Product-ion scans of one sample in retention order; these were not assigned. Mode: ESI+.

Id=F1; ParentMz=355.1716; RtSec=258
m/z;I [%]
355.1721;100
209.1180;98
279.1225;63
346.1613;60
353.2307;59
269.1484;54
161.0747;49
140.1174;44
253.1370;42
311.1606;42
331.0592;42
339.1983;42
288.9194;41
226.0629;40
338.1179;40
227.1234;38
243.1554;38
319.2385;38
105.0690;37
91.0535;36
210.1179;36
235.1290;36
285.1799;36
204.0379;35
163.1195;34
189.1230;34
317.1652;34
332.1573;34
337.2657;34
180.1000;34
213.1115;33
113.0636;31
219.1562;31
329.0814;31
336.1957;31
195.1117;31

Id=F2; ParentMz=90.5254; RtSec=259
m/z;I [%]
79.0201;100
88.0245;44
82.1046;25

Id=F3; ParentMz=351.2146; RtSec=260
m/z;I [%]
351.2123;100
349.1924;34
309.1742;24
245.1053;23
315.1660;23
240.0898;22
212.0728;22
289.1192;21
334.2319;21
149.0936;21
202.1661;21
294.1766;21
183.1174;20
246.0753;19
252.1092;19
236.1007;19
293.2114;19
245.0741;19
259.2534;18
287.1261;18
305.2047;18
341.1477;17
161.0874;17
247.0785;17
335.1786;17
298.1496;16
306.1955;16
307.0746;16
180.1456;16
253.1309;16
306.1546;16
209.1153;15
317.1619;15
274.1410;15
269.1076;14
314.1705;14

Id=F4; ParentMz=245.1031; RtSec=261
m/z;I [%]
171.0998;100
109.1030;85
225.1185;77
137.0927;71
227.0547;70
227.1330;70
97.1049;69
125.0965;69
236.0916;67
155.1045;63
132.0083;62
153.0910;60
204.0979;60
226.1673;60
190.0083;56
145.0990;55
227.1872;55
161.0521;53
187.1278;53
199.1356;53
217.1576;53
168.1785;52
187.0053;52
187.0244;52
184.9941;51
189.1096;48
192.0108;48
206.1359;48
172.1689;47
174.9060;47
180.9158;44
199.1806;39
224.9931;38
210.8602;28
93.9728;7

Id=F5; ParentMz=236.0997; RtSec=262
m/z;I [%]
236.0985;100
125.0961;57
226.2396;40
225.0915;37
153.0909;37
222.1066;36
132.0528;34
97.0995;33
175.0270;32
201.0922;32
219.1445;30
209.0514;29
216.1497;29
227.0635;29
174.1381;29
133.0610;28
213.1261;28
231.1060;28
194.9395;28
219.2094;28
215.0947;26
152.9505;26
217.1516;26
102.9541;24
111.0433;22
184.0990;22
205.0570;22

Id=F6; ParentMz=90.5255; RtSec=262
m/z;I [%]
88.0223;100
79.0165;91
88.0030;37
87.0014;32

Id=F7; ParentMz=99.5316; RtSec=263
m/z;I [%]
97.0285;100
97.0105;96
88.0198;84
78.9984;79
97.9892;49
87.0069;15

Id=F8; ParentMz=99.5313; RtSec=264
m/z;I [%]
88.0234;100
75.0133;55
79.0143;51
97.0340;45
97.0124;42

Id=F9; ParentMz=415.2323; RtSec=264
m/z;I [%]
415.2307;100
397.1530;19
171.1016;19
227.1301;18
125.0971;17
397.2232;16
358.6507;13
143.1140;12
189.1094;12
91.0592;12
231.0999;11
288.1013;11
336.1921;11
384.7382;11
107.0819;11
353.2363;11
159.0503;10
199.1298;10
379.1955;10
188.1773;10
192.1292;10
144.1056;9
275.1666;9
191.0741;9
368.1123;9
371.1849;9
263.1322;9
335.1092;9
232.1388;9
239.1008;9
413.1844;9
173.0787;8
354.9328;8
375.1949;8
177.0522;8
196.0692;8

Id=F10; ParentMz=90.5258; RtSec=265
m/z;I [%]
79.0181;100
88.0219;78
88.1243;9

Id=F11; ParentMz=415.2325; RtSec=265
m/z;I [%]
415.2328;100
413.2532;45
125.0923;33
227.1363;22
334.1590;20
215.1268;17
349.0966;17
190.1152;16
95.0815;16
223.1607;15
211.0595;15
249.1222;15
285.1195;14
299.1916;14
93.0566;14
214.9108;14
397.6966;14
312.2964;14
339.7448;14
158.1004;13
367.4444;13
171.1026;13
209.1526;13
231.0424;13
397.2492;13
163.0357;13
195.1368;13
380.0835;13
398.1174;13
191.0706;12
245.0647;12
387.1937;12
165.0545;12
313.1728;12
344.2608;12
211.1058;11

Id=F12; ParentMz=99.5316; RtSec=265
m/z;I [%]
88.0220;100
82.0148;94
98.0130;91
97.0095;75
79.0179;25
91.0269;16

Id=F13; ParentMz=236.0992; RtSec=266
m/z;I [%]
236.1006;100
125.0997;54
227.0664;34
229.1103;31
203.0924;30
168.0519;27
204.0323;27
226.0958;25
97.1006;23
126.1019;23
161.0216;23
130.9958;22
153.1647;22
109.0661;20
167.0369;20
209.0461;19
178.1246;18
199.0736;18
151.9675;17
228.1053;17
225.1004;17
137.0949;16
224.0237;15
234.0195;14

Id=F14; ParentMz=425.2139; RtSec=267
m/z;I [%]
425.2115;100
423.2352;33
270.2466;17
385.1851;15
418.2648;15
255.1104;14
276.1612;14
397.1252;14
218.1233;13
250.1725;12
228.0722;12
287.0584;12
307.1024;12
341.1548;12
132.0413;12
177.1105;12
398.2921;12
406.2715;12
143.0920;11
276.2141;11
331.2258;11
208.9397;11
234.1048;11
108.0872;11
173.1362;11
203.1576;11
272.0654;11
137.0646;11
289.0513;11
377.2013;11
389.2366;11
163.0865;10
267.1213;10
338.2350;10
343.2460;10
178.0626;10

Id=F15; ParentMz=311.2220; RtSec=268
m/z;I [%]
311.2178;100
293.2112;51
249.0467;29
221.1139;27
177.1263;26
201.1512;26
171.0944;25
141.0920;25
293.1818;25
211.1230;24
264.1209;24
247.0657;23
291.2038;23
107.0860;23
271.1698;22
275.2195;22
211.1692;22
249.0875;21
251.1933;21
294.2158;21
228.1472;21
247.0907;21
160.1237;19
165.0953;19
227.0663;19
207.1397;18
165.1286;17
226.1136;17
268.1664;17
276.9454;17
290.8880;17
226.2663;16
262.1451;16
218.1497;16
309.1529;16
197.0596;16

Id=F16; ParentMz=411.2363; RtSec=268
m/z;I [%]
411.2380;100
409.2645;28
375.2160;23
393.2596;22
409.2222;21
295.1157;19
360.6508;19
375.2525;17
233.1100;17
395.2552;15
354.6889;15
299.1466;15
287.1999;14
387.1931;14
229.1042;14
323.9996;14
350.0526;14
363.1900;14
364.1022;14
206.0869;13
374.6744;13
400.1768;13
98.9766;13
337.6787;13
401.1966;13
205.1110;13
251.1681;13
125.1025;13
400.6666;13
127.0781;13
197.1490;13
229.1524;13
233.0310;13
257.0977;13
299.1845;13
387.2026;12

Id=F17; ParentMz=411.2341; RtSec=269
m/z;I [%]
411.2372;100
271.1798;20
237.0801;19
253.1560;19
229.1494;15
359.2275;15
151.0733;15
189.1176;14
267.1115;14
211.0565;14
109.1014;14
145.0676;14
249.1347;14
368.0473;14
173.0950;14
169.0880;13
251.1240;13
229.0711;13
391.2520;13
409.2221;13
217.1473;13
218.1586;13
409.0923;13
125.0959;13
354.8615;13
395.2632;13
397.1807;13
127.1163;12
211.0999;12
215.1296;12
227.0634;12
230.1387;12
239.1284;12
281.1477;12
291.0443;12
369.1898;12

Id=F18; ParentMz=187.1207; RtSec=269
m/z;I [%]
187.1197;100
154.0526;52
163.0077;49
97.9930;45
137.9841;45
181.1164;45
100.0746;44
127.1096;44
145.9533;39
118.9842;38
144.9981;36
106.9048;27
163.9339;24
164.1200;20

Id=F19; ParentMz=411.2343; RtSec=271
m/z;I [%]
411.2376;100
409.2255;34
196.8672;22
201.0922;19
190.1180;19
217.1559;18
318.1267;17
394.3343;17
401.2011;17
133.0863;17
287.1429;16
353.3076;16
283.2007;16
377.1136;16
242.1480;16
301.0881;16
181.1273;15
343.1504;15
393.2719;15
202.9933;14
267.1313;14
409.6685;14
153.1254;14
179.0787;14
231.0637;14
257.0470;14
283.1303;14
294.2176;14
384.1297;14
209.1268;13
322.2292;13
367.1972;13
375.1990;13
391.2065;13
249.1507;13
165.0955;12

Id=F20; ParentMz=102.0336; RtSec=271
m/z;I [%]
88.0226;100
79.0172;89
97.0299;32
100.0320;27
91.0270;24
97.0144;16
88.0048;15
79.9851;10
88.0702;8
99.9513;5

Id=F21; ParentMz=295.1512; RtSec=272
m/z;I [%]
295.1519;100
107.0500;60
232.9307;28
160.9938;26
195.0921;26
291.1087;26
133.0630;24
145.0963;24
158.9573;24
125.0959;24
175.0452;24
177.0574;24
231.0846;24
195.1366;23
256.0680;23
139.0475;22
187.0343;22
201.1851;21
185.0073;20
263.1288;20
255.1612;20
149.0983;19
159.0753;19
250.9316;18
141.0873;18
194.1204;18
209.1151;18
266.1463;18
293.2042;18
166.0916;17
254.9641;17
285.2202;17
171.0111;17
269.0993;16
277.2137;11
237.1443;8

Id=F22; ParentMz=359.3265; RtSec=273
m/z;I [%]
359.3235;100
240.2331;66
226.2153;45
241.2363;32
298.2387;31
280.2266;31
341.2870;29
270.2395;21
337.1962;20
252.2320;20
200.0773;17
299.2368;16
219.1679;16
240.0988;15
121.0708;15
209.1180;15
273.1398;15
325.1829;15
338.1690;15
142.0819;14
154.0995;14
183.1361;14
157.0835;14
342.2621;14
344.8073;14
163.1118;13
349.1744;13
339.1396;13
147.0446;13
240.0340;13
325.2726;13
242.1229;12
335.2074;12
153.0907;12
282.2366;12
332.2261;12

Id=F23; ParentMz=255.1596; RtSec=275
m/z;I [%]
195.1372;100
144.0077;71
147.0810;68
235.1261;67
255.1623;67
195.1702;65
146.0473;63
189.0848;63
244.1154;62
249.1066;62
213.0592;59
213.0912;59
123.0785;56
97.1065;55
109.1047;54
127.0401;51
138.0497;51
153.0884;51
96.0894;50
139.1083;50
195.0923;48
125.0982;47
241.0590;47
128.9901;46
209.1095;46
211.0769;46
155.1118;45
167.1424;44
176.0632;42
196.1417;41
226.1108;40
237.0832;40
95.0834;39
169.0855;36
93.0720;35
111.0811;33

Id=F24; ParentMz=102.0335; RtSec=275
m/z;I [%]
79.0181;100
88.0234;92
97.0284;55
100.0323;48
91.0291;17
78.9348;16
102.0313;16
84.9621;14
86.0350;7
92.1297;6
79.9512;3

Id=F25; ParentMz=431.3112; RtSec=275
m/z;I [%]
431.3154;100
270.2382;44
298.2437;41
280.1310;35
299.2440;35
97.1105;31
102.0655;31
429.2466;31
253.2321;30
359.1862;30
429.2746;30
429.6992;30
270.2728;29
370.2615;29
135.0797;29
236.1342;28
271.2389;28
415.2515;28
145.1036;27
395.2476;27
95.0853;27
129.0037;27
323.0977;27
425.0611;27
209.0980;26
309.2056;26
122.1067;26
248.1275;26
269.1648;26
280.2294;26
404.2363;25
195.1090;24
217.1398;24
145.9728;24
203.0726;24
133.1046;23

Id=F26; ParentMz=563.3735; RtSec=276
m/z;I [%]
563.3775;100
561.3326;8
345.1671;4
560.3429;4
250.1756;4
365.1969;4
275.1269;4
325.2763;3
546.3470;3
290.0978;3
467.9696;3
184.0773;3
162.0739;3
216.1028;3
281.1344;3
500.7141;3
269.0667;3
241.1176;3
219.1384;3
282.0796;3
547.3538;3
342.1370;3
467.1906;3
218.1057;3
389.2601;3
463.2800;3
333.1846;3
363.2408;3
503.2111;3
521.2183;3
527.3749;3
219.0296;3
227.1234;3
335.1711;3
353.1913;3
401.1968;3

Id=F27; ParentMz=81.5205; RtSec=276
m/z;I [%]
79.0197;100
75.4275;61
79.1311;41
79.1559;28
78.9984;10

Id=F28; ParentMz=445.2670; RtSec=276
m/z;I [%]
240.2328;100
445.2694;97
241.2382;43
245.1425;35
206.0470;34
259.1542;29
307.2825;29
443.1986;26
443.2705;26
127.0826;25
293.1839;23
279.1407;23
111.0789;22
424.1915;21
93.0700;20
433.1330;20
275.1269;19
357.1822;19
363.2333;19
213.1028;19
261.1022;19
169.1139;18
300.1872;18
398.7132;18
207.0625;18
367.2460;18
392.6680;17
401.1529;17
435.2521;17
123.0453;17
255.1613;17
79.0497;16
414.3299;16
273.1629;16
311.1965;16
381.0618;16

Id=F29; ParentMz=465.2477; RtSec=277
m/z;I [%]
465.2491;100
463.2200;58
463.2633;58
423.2779;37
240.2284;29
131.1122;26
419.6660;26
211.0479;25
438.2884;24
167.0760;24
269.2202;24
335.1018;24
123.0785;23
263.1322;23
304.6762;23
111.0789;22
389.1973;22
97.1045;22
139.0499;22
154.0922;22
205.0826;22
405.2531;22
419.2276;22
125.0959;21
255.1676;21
367.2231;21
201.1711;21
93.0700;20
280.1842;20
448.2669;20
151.0415;20
203.0498;20
446.2826;20
262.2097;19
279.1491;19
405.2131;19

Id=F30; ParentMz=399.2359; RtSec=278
m/z;I [%]
399.2359;100
227.1198;89
240.2348;63
109.1068;62
393.0859;48
319.0961;39
187.1439;36
305.1696;36
335.1053;36
340.2069;35
221.0340;34
228.1202;34
397.2256;34
147.0809;34
241.2337;34
113.0636;33
321.2007;32
275.1664;32
118.0698;31
288.1856;31
211.1230;30
239.1160;30
126.1030;29
177.0918;29
257.1360;29
371.1732;29
127.1095;29
396.1856;29
356.1297;28
283.1836;27
343.2222;27
344.2384;27
171.0996;27
363.2142;26
369.2203;26
397.1831;26

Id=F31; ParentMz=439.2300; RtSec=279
m/z;I [%]
439.2304;100
437.2434;15
309.1493;10
287.2134;10
267.1211;10
164.9905;9
432.1889;9
155.1091;8
171.1272;8
225.1122;8
318.2718;8
370.1577;8
423.2406;8
251.1257;7
423.1936;7
396.7046;7
191.1069;7
211.0879;7
252.1341;7
296.1970;7
125.0602;7
229.1313;7
289.1222;7
321.0937;7
229.1614;7
365.2614;7
419.2664;6
97.1025;6
195.0956;6
395.6549;6
421.2656;6
131.0665;6
123.0762;6
265.0694;6
295.1943;5
386.1328;5

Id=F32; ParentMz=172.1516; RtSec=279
m/z;I [%]
172.1518;100
128.1080;35
142.1258;35
169.0828;28
150.0138;21
111.0432;19
115.0979;19
129.1081;18
140.1056;16
130.0069;16
132.0017;15
141.0565;15
169.0569;14
126.0839;14
149.9403;13
156.1345;13
127.9658;9
114.0940;7
133.9485;3

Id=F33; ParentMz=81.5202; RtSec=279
m/z;I [%]
79.0190;100
76.6771;9

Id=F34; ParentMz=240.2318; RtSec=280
m/z;I [%]
240.2322;100
227.1143;16
145.1059;14
81.0708;14
111.0474;13
91.0497;13
205.1937;13
95.0860;12
167.0986;12
175.0479;12
206.1070;11
208.0889;11
122.1022;10
96.0874;10
188.0871;10
97.0986;9
159.0854;9
177.1131;7
211.1664;6

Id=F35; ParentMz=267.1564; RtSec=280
m/z;I [%]
267.1578;100
196.0775;20
126.1040;20
260.1158;20
230.1296;19
129.0624;18
123.1172;18
264.0336;16
229.1193;16
163.1042;15
177.0945;15
210.1784;14
109.0993;14
249.1441;14
256.1095;14
162.1372;14
249.0907;13
163.0127;13
184.0071;13
197.1044;12
228.0992;12
250.2227;12
195.1394;11
251.1776;11
249.1190;11
248.1398;9
113.0742;7
247.2785;5
209.0806;3

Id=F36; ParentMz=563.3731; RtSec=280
m/z;I [%]
563.3719;100
561.3405;18
365.2767;13
447.2687;8
183.1038;7
188.1171;7
450.1842;7
547.3471;7
163.0839;7
492.3015;7
311.2069;7
350.6935;6
363.2125;6
547.2060;6
173.1179;6
249.1431;6
322.1717;6
427.7485;6
437.2389;6
451.4942;6
488.1637;6
505.2667;6
440.2404;6
545.3407;6
167.0703;6
265.1019;6
304.1275;6
422.2262;6
445.2446;6
474.2980;6
212.8500;6
323.1429;6
329.1571;6
337.1085;6
443.2898;6
223.1243;6

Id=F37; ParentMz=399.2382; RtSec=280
m/z;I [%]
399.2372;100
171.0996;40
397.2180;31
227.1264;28
394.8360;23
107.0901;22
389.1776;21
158.0678;20
283.1200;20
293.0850;20
301.1292;20
391.2100;19
364.1251;19
83.0849;19
125.0924;19
193.0792;19
233.0492;18
388.2045;18
218.9117;17
329.1643;16
332.9121;16
372.2015;16
187.1112;16
247.0845;16
187.9970;15
193.0544;15
211.1317;15
225.1302;15
159.1180;14
273.1661;14
328.1974;14
109.0996;14
134.1145;14
157.1010;14
380.1997;14
135.0767;14

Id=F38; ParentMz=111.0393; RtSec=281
m/z;I [%]
88.0234;100
100.0125;65
106.0177;50
91.0079;39
100.0348;37
88.0040;35
79.9921;33
88.9971;30
97.0299;29
109.0203;28
79.0146;27
98.0068;27
107.0139;26
109.0390;25
87.0081;25
91.0212;25
95.9586;22
81.9405;21
98.9667;21
79.0638;15
98.9132;12
80.0651;7

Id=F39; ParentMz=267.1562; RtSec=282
m/z;I [%]
267.1563;100
151.1157;18
221.0991;18
85.1034;17
119.0862;16
180.9571;16
109.0681;15
184.8909;15
233.1404;15
249.1567;14
223.0833;14
111.0789;14
231.1028;14
249.1221;14
97.1026;13
231.1663;13
179.0332;13
232.1083;13
135.1154;12
250.1755;12
206.0755;12
147.1219;12
238.0801;11
251.2059;11
195.1450;11
184.9803;10
227.1443;10
210.1207;9
208.0631;9
223.2022;9
93.0719;8
243.0839;8
245.1300;8
203.1405;5

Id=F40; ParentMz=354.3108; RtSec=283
m/z;I [%]
354.3127;100
320.2602;38
337.2818;31
302.2578;23
352.2160;22
163.1501;20
284.1291;19
128.1123;18
124.0453;17
171.0320;17
171.1622;17
304.2492;16
338.2900;16
214.0627;16
281.2680;16
182.1929;15
232.2116;15
312.0749;15
321.9647;15
146.1051;15
279.1525;15
292.2619;15
316.7897;15
318.0591;15
349.2231;15
182.1545;15
259.0642;15
335.1894;15
126.1175;14
238.1754;14
294.2768;14
339.0959;14
116.1273;14
195.1702;14
335.2259;14
276.0918;14

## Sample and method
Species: Homo sapiens
MS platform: maXis
Method: maXis Impact, ESI positive
Material: hand skin swab
Extract: ethanol-water (1:1)
Time: 4 months after first collection (Time2)
Title: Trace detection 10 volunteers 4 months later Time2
